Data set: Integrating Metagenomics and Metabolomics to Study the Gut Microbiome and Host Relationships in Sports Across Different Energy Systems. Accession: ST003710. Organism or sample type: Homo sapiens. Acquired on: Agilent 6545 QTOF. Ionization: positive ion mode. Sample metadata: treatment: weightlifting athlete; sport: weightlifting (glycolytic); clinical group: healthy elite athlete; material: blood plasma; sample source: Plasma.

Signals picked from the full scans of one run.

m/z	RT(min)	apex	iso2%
171.022	1.86	1.2e3	-
93.984	1.88	2.4e3	-
132.078	1.88	2.0e3	-
105.935	1.93	4.8e3	-
126.092	1.98	7.3e3	-
98.060	1.98	2.5e3	-
128.951	1.98	1.2e3	-
75.974	2.01	1.3e3	-
106.943	2.04	3.4e3	-
89.940	2.06	2.9e3	-
132.100	2.06	1.4e3	-
88.952	2.08	1.4e3	-
119.090	2.08	1.2e3	-
102.013	2.11	1.2e3	-
72.946	2.13	2.6e3	-
97.008	2.13	1.9e3	-
195.113	2.16	5.8e3	-
924.015	2.16	4.0e3	-
98.060	2.16	1.6e3	-
99.967	2.23	1.3e3	-
132.044	2.28	2.1e3	-
73.945	2.31	6.7e3	-
99.958	2.31	1.5e3	-
184.076	2.36	2.0e3	-
122.054	2.36	1.5e3	-
70.942	2.41	2.8e3	-
136.062	2.42	1.4e3	-
119.080	2.44	1.7e3	-
116.049	2.46	6.5e3	-
117.078	2.46	5.4e3	-
189.101	2.46	4.8e3	-
127.054	2.46	4.5e3	-
103.054	2.46	4.4e3	-
463.105	2.46	3.9e3	-
105.070	2.46	2.9e3	-
157.076	2.46	2.6e3	-
77.039	2.46	2.5e3	-
147.076	2.46	2.4e3	-
147.087	2.46	2.2e3	-
140.050	2.46	2.0e3	-
227.080	2.46	1.5e3	-
145.108	2.46	1.4e3	-
158.083	2.46	1.4e3	-
754.190	2.46	1.3e3	-
189.088	2.47	5.3e3	-
550.100	2.47	3.2e3	-
409.188	2.47	2.4e3	-
141.058	2.47	2.0e3	-
145.096	2.47	1.8e3	-
128.049	2.47	1.2e3	-
243.052	2.49	1.3e3	-
73.938	2.51	1.4e3	-
100.957	2.54	2.0e3	-
160.085	2.57	1.7e3	-
135.044	2.67	4.4e3	-
79.007	2.67	1.5e3	-
112.100	2.69	2.2e3	-
959.964	2.69	1.5e3	-
132.101	2.69	1.5e3	-
132.044	2.70	6.4e3	-
104.049	2.70	2.4e3	-
77.039	2.70	2.1e3	-
85.945	2.74	2.0e3	-
222.112	2.75	2.0e3	-
128.951	2.75	1.7e3	-
485.359	2.80	1.9e3	-
75.974	2.84	1.3e3	-
102.091	2.85	2.3e3	-
132.044	2.90	2.6e3	-
133.052	2.90	2.1e3	-
134.060	2.92	3.6e3	-
67.998	2.92	1.9e3	-
143.073	2.95	7.7e3	-
115.054	2.95	4.1e3	-
142.065	2.95	3.4e3	-
117.058	2.95	3.1e3	-
170.060	2.97	6.1e3	-
160.075	2.97	2.2e3	-
117.070	2.97	1.4e3	-
72.954	2.99	2.2e3	-
97.953	2.99	1.4e3	-
197.128	3.03	3.6e3	-
120.081	3.03	2.1e3	-
117.935	3.05	1.9e3	-
56.943	3.05	1.4e3	-
77.941	3.05	1.2e3	-
246.170	3.12	3.9e3	-
88.951	3.13	1.4e3	-
81.938	3.17	3.7e3	-
110.071	3.18	8.1e3	-
123.043	3.18	4.5e3	-
118.942	3.18	1.4e3	-
149.060	3.20	1.2e3	-
102.091	3.22	3.8e3	-
353.266	3.22	1.2e3	-
246.170	3.23	4.5e3	-
105.044	3.23	4.3e3	-
202.107	3.23	2.8e3	-
95.049	3.23	2.7e3	-
202.047	3.23	1.6e3	-
